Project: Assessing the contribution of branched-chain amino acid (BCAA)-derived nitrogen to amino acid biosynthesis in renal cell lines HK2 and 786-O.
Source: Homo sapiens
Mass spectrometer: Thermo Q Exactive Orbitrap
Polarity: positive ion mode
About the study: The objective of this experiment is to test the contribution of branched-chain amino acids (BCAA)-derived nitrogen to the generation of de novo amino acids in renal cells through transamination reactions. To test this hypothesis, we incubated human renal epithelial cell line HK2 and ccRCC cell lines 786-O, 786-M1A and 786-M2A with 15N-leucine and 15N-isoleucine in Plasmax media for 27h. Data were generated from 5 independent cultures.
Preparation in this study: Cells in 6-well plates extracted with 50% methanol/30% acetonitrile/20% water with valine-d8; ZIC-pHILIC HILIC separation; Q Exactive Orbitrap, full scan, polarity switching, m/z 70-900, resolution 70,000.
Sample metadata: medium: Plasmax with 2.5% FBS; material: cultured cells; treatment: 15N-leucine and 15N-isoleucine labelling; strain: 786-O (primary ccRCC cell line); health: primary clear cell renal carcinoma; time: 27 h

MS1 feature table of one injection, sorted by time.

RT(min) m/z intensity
12.15 226.106 9.7e4
12.15 246.132 9.2e4
12.15 118.065 9.2e4
12.15 602.762 7.8e4
12.17 316.283 3.5e5
12.17 250.987 1.4e5
12.17 264.158 1.3e5
12.17 276.154 8.6e4
12.20 338.900 2.0e5
12.20 436.877 9.6e4
12.20 129.102 8.3e4
12.22 183.974 2.3e5
12.22 433.885 1.6e5
12.22 177.957 1.4e5
12.24 438.841 6.7e5
12.24 391.283 5.0e5
12.24 338.075 4.7e5
12.24 140.010 3.9e5
12.24 336.893 2.5e5
12.24 131.046 2.1e5
12.24 191.065 2.0e5
12.24 220.117 1.8e5
12.24 236.994 1.5e5
12.24 139.097 1.1e5
12.24 558.799 9.7e4
12.24 140.081 8.6e4
12.24 414.882 8.3e4
12.24 528.836 8.1e4
12.26 260.010 4.2e5
12.26 176.961 3.7e5
12.26 122.071 3.1e5
12.26 144.047 1.8e5
12.26 101.107 1.7e5
12.26 252.158 9.6e4
12.26 163.097 9.5e4
12.26 256.927 9.4e4
12.26 324.058 8.5e4
12.28 276.195 8.9e5
12.28 447.066 2.8e5
12.28 373.910 2.1e5
12.28 430.860 2.0e5
12.28 187.998 1.5e5
12.30 240.924 3.1e5
12.30 316.960 2.7e5
12.30 266.114 2.6e5
12.30 190.957 1.8e5
12.30 580.780 1.2e5
12.30 267.106 9.8e4
12.30 648.795 9.1e4
12.33 460.822 5.1e5
12.33 416.859 3.2e5
12.33 358.874 3.0e5
12.33 188.957 2.1e5
12.33 203.006 2.0e5
12.33 482.804 1.6e5
12.33 578.773 1.0e5
12.33 217.987 9.7e4
12.33 353.919 8.6e4
12.35 142.948 9.8e5
12.35 218.983 8.5e5
12.35 103.955 5.7e5
12.35 105.953 3.1e5
12.35 262.143 1.8e5
12.35 193.133 1.4e5
12.35 392.286 1.3e5
12.35 197.153 9.3e4
12.37 98.984 9.9e5
12.37 180.101 1.1e5
12.37 213.159 8.6e4
12.37 131.081 8.4e4
12.39 190.049 1.8e5
12.39 275.933 1.7e5
12.39 228.122 1.1e5
12.39 147.977 8.4e4
12.41 429.031 4.6e5
12.41 145.979 1.8e5
12.41 244.117 1.2e5
12.41 144.999 8.0e4
12.41 110.060 7.6e4
12.43 567.060 1.5e5
12.43 293.096 1.3e5
12.43 212.061 1.3e5
12.43 166.049 9.6e4
12.43 212.111 7.8e4
12.45 589.042 4.0e5
12.45 406.004 2.8e5
12.45 550.818 1.0e5
12.45 419.314 8.9e4
12.45 144.964 8.8e4
12.45 178.047 8.5e4
12.47 611.023 1.2e5
12.47 665.036 9.0e4
12.47 176.091 8.9e4
12.47 317.287 7.9e4
12.49 134.044 3.3e5
12.49 177.050 3.0e5
12.49 212.127 2.0e5
12.49 423.031 1.7e5
12.49 198.112 1.3e5
12.49 188.091 1.1e5
12.49 135.041 1.0e5
12.51 144.977 1.0e5
12.51 202.107 9.6e4
12.51 639.122 9.4e4
12.51 698.731 7.8e4
12.56 98.984 8.6e5
12.56 260.196 4.9e5
12.56 144.976 1.2e5
12.56 114.055 9.3e4
12.56 556.835 8.2e4
12.58 280.164 1.6e5
12.58 121.966 1.3e5
12.58 206.101 9.7e4
12.60 258.662 3.0e5
12.60 670.776 8.3e4
12.62 458.859 1.6e5
12.64 380.856 2.6e5
12.64 176.037 1.3e5
12.66 452.842 1.6e5
12.66 478.833 1.3e5
12.68 619.568 3.2e5
12.68 611.183 1.1e5
12.68 613.438 8.0e4
12.71 210.169 8.0e4
12.73 706.079 9.3e5
12.73 706.508 6.2e5
12.73 550.395 1.2e5
12.73 619.819 9.8e4
12.73 144.988 9.5e4
12.73 427.093 8.0e4
12.75 706.365 7.1e5
12.75 705.936 6.2e5
12.75 617.695 4.5e5
12.75 705.793 3.0e5
12.75 549.620 1.2e5
12.75 173.080 1.1e5
12.75 549.397 1.1e5
12.75 261.036 1.1e5
12.75 712.146 7.8e4
12.77 262.906 5.5e5
12.77 134.117 1.3e5
12.77 283.018 1.1e5
12.77 480.841 1.1e5
12.77 550.506 1.0e5
12.79 619.443 5.9e5
12.79 176.988 9.1e4
12.81 278.099 1.1e6
12.81 707.363 1.0e6
12.81 707.505 8.4e5
12.81 706.223 8.4e5
12.81 706.649 7.1e5
12.81 707.648 5.6e5
12.81 243.139 3.2e5
12.81 158.081 1.9e5
12.81 484.274 1.6e5
12.81 712.715 1.5e5
12.81 549.508 1.2e5
12.81 549.950 1.1e5
12.83 617.820 1.0e6
12.83 619.318 8.7e5
12.83 550.062 1.9e5
12.83 306.093 9.4e4
12.83 549.731 8.7e4
12.85 88.075 9.0e5
12.85 707.791 3.3e5
12.85 707.934 2.9e5
12.85 305.097 2.5e5
12.85 360.882 2.0e5
12.85 100.039 1.6e5
12.85 744.079 1.3e5
12.85 712.643 9.2e4
12.87 146.081 1.0e5
12.87 372.544 9.1e4
12.87 572.800 8.7e4
12.89 267.062 1.4e5
12.92 263.086 1.1e5
12.92 173.091 1.1e5
12.92 235.168 8.0e4
12.92 327.027 7.8e4
12.94 277.198 2.0e5
12.96 98.984 7.7e5
12.98 238.037 1.5e5
12.98 162.075 1.3e5
13.00 382.864 2.4e5
13.02 712.431 1.3e5
13.02 712.005 1.1e5
13.04 665.469 1.1e5
13.04 712.148 1.1e5
13.04 297.915 1.1e5
13.06 746.095 3.3e5
13.06 175.143 1.6e5
13.06 160.075 1.1e5
13.06 474.823 1.1e5
13.06 164.091 1.0e5
13.06 708.076 8.3e4
13.06 270.180 7.7e4
13.08 712.788 2.6e5
13.08 257.148 1.5e5
13.08 171.137 7.7e4
13.10 712.930 2.0e5
13.10 170.117 1.7e5
13.10 550.173 1.2e5
13.10 712.715 1.1e5
13.10 205.085 7.8e4
13.13 158.096 1.1e5
13.13 444.030 9.7e4
13.15 621.441 5.2e5
13.15 711.357 4.7e5
13.15 614.155 1.4e5
13.15 212.079 1.3e5
13.15 711.788 1.2e5
13.15 665.602 9.6e4
13.15 262.896 8.4e4
13.15 550.283 8.3e4
13.17 711.931 2.6e5
13.17 307.082 2.1e5
13.17 419.314 8.0e4
13.19 709.788 6.7e5
13.19 613.157 1.8e5
13.19 164.128 1.7e5
13.19 212.108 1.5e5
13.21 212.083 4.0e5
13.21 215.093 2.0e5
13.21 263.086 1.6e5
13.21 249.070 1.3e5
13.21 530.967 1.0e5
13.23 710.217 8.8e5
13.23 621.566 4.8e5
13.23 711.500 4.5e5
13.23 260.221 2.4e5
13.23 342.201 2.1e5
13.23 212.179 9.7e4
13.25 712.859 2.1e5
13.25 262.049 1.8e5
13.25 529.969 1.7e5
13.28 710.644 7.9e5
13.28 710.074 7.0e5
13.28 621.316 5.4e5
13.28 709.645 3.1e5
13.28 713.001 2.7e5
13.28 621.065 2.5e5
13.30 710.360 7.0e5
13.30 212.084 3.8e5
13.30 621.190 3.4e5
13.30 712.148 2.2e5
13.30 571.996 1.5e5
13.30 349.066 1.1e5
13.32 711.072 8.9e5
13.32 709.931 8.5e5
13.32 529.984 2.1e5
13.32 212.127 1.8e5
13.32 212.011 1.0e5
13.32 612.180 9.1e4
13.34 711.215 5.6e5
13.34 212.063 2.2e5
13.34 525.027 1.3e5
13.34 432.067 9.3e4
13.34 212.116 9.1e4
13.36 212.086 3.3e5
13.36 270.147 1.2e5
13.38 710.786 8.3e5
13.38 188.115 1.2e5
13.38 404.024 9.9e4
13.38 619.693 8.7e4
13.40 710.501 6.6e5
13.40 621.939 6.1e5
13.40 315.157 1.2e5
13.40 270.180 8.5e4
13.40 115.123 7.9e4
13.42 622.064 5.2e5
13.42 715.719 1.6e5
13.42 705.791 1.0e5
13.42 110.071 9.7e4
13.42 622.812 9.2e4
13.42 186.112 8.0e4
13.45 247.093 3.8e5
13.45 128.070 2.1e5
13.45 215.022 1.2e5
13.45 300.890 8.1e4
13.45 150.127 7.8e4
13.49 570.996 2.6e5
13.51 622.564 2.3e5
13.51 711.643 2.0e5
13.51 622.940 8.1e4
13.53 215.015 1.3e5
13.55 261.159 8.5e4
13.57 233.654 2.3e5
13.57 248.090 1.3e5
13.57 254.993 1.3e5
13.57 188.127 1.0e5
13.57 125.037 9.3e4
13.57 147.080 8.7e4
13.57 205.154 7.7e4
13.57 474.824 7.6e4
13.59 141.050 1.4e5
13.59 166.064 9.9e4
13.59 216.018 8.8e4
13.59 364.201 8.0e4
13.62 138.055 1.9e5
13.62 606.082 9.3e4
13.62 143.081 7.8e4
13.64 98.984 8.0e5
13.64 622.314 4.3e5
13.64 129.102 8.9e4
13.64 341.879 8.5e4
13.66 139.050 1.8e5
13.66 712.931 1.4e5
13.66 275.102 9.7e4
13.66 218.109 8.3e4
13.68 306.253 1.7e5
13.68 660.818 1.7e5
13.68 306.869 7.9e4
13.70 405.198 1.1e5
13.70 124.041 7.9e4
13.72 89.071 1.9e5
13.72 236.072 1.8e5
13.72 711.857 1.1e5
13.72 129.077 9.1e4
13.72 170.139 8.7e4
13.72 712.573 7.9e4
13.74 306.092 1.2e5
13.74 88.050 9.5e4
13.77 715.720 3.7e5
13.77 220.181 1.8e5
13.77 89.059 1.1e5
13.77 160.180 1.1e5
13.77 302.146 1.1e5
13.77 718.050 1.1e5
13.77 374.062 1.0e5
13.77 260.185 1.0e5
13.77 622.814 9.8e4
13.77 153.090 9.8e4
13.77 111.044 9.6e4
13.77 197.153 9.5e4
13.77 252.002 8.8e4
13.77 404.846 8.6e4
13.79 156.076 4.9e5
13.79 212.081 1.1e5
13.79 452.393 8.0e4
13.81 251.184 4.0e5
13.81 122.096 2.9e5
13.81 714.807 2.4e5
13.81 430.070 1.2e5
13.81 238.897 1.2e5
13.81 186.911 1.2e5
13.83 93.056 2.9e5
13.83 715.469 2.0e5
13.83 716.637 1.9e5
13.83 117.091 1.4e5
13.83 444.029 1.3e5
13.83 348.988 1.3e5
13.83 164.136 1.3e5
13.85 716.301 5.1e5
13.85 164.929 4.1e5
13.85 661.049 3.3e5
13.85 715.553 2.3e5
13.85 622.441 1.9e5
13.85 712.217 1.8e5
13.85 214.646 1.3e5
13.85 711.788 9.1e4
13.85 331.011 8.7e4
13.87 139.074 1.1e6
13.87 98.984 8.8e5
13.87 185.128 8.2e5
13.87 716.219 4.7e5
13.87 102.127 4.5e5
13.87 250.037 2.8e5
13.87 662.815 2.3e5
13.87 716.551 2.2e5
13.87 217.949 2.1e5
13.87 210.169 1.3e5
13.89 137.050 6.5e5
13.89 710.217 5.1e5
13.89 110.060 2.1e5
13.89 158.165 2.1e5
13.91 171.148 7.7e5
13.94 715.968 9.7e5
13.94 716.387 4.5e5
13.94 617.945 4.1e5
13.94 661.127 3.3e5
13.94 711.928 2.2e5
13.96 298.186 8.5e5
13.96 98.984 7.6e5
13.96 94.065 6.4e5
13.96 357.248 4.8e5
13.96 711.358 4.0e5
13.96 93.056 3.7e5
13.96 484.973 2.8e5
13.96 106.028 2.1e5
13.96 92.049 1.7e5
13.96 133.075 1.5e5
13.96 92.070 1.1e5
13.96 78.033 8.8e4
13.98 709.931 4.9e5
13.98 715.636 4.0e5
13.98 622.189 2.9e5
13.98 399.143 2.1e5
13.98 661.203 2.1e5
13.98 622.439 1.9e5
13.98 277.094 1.8e5
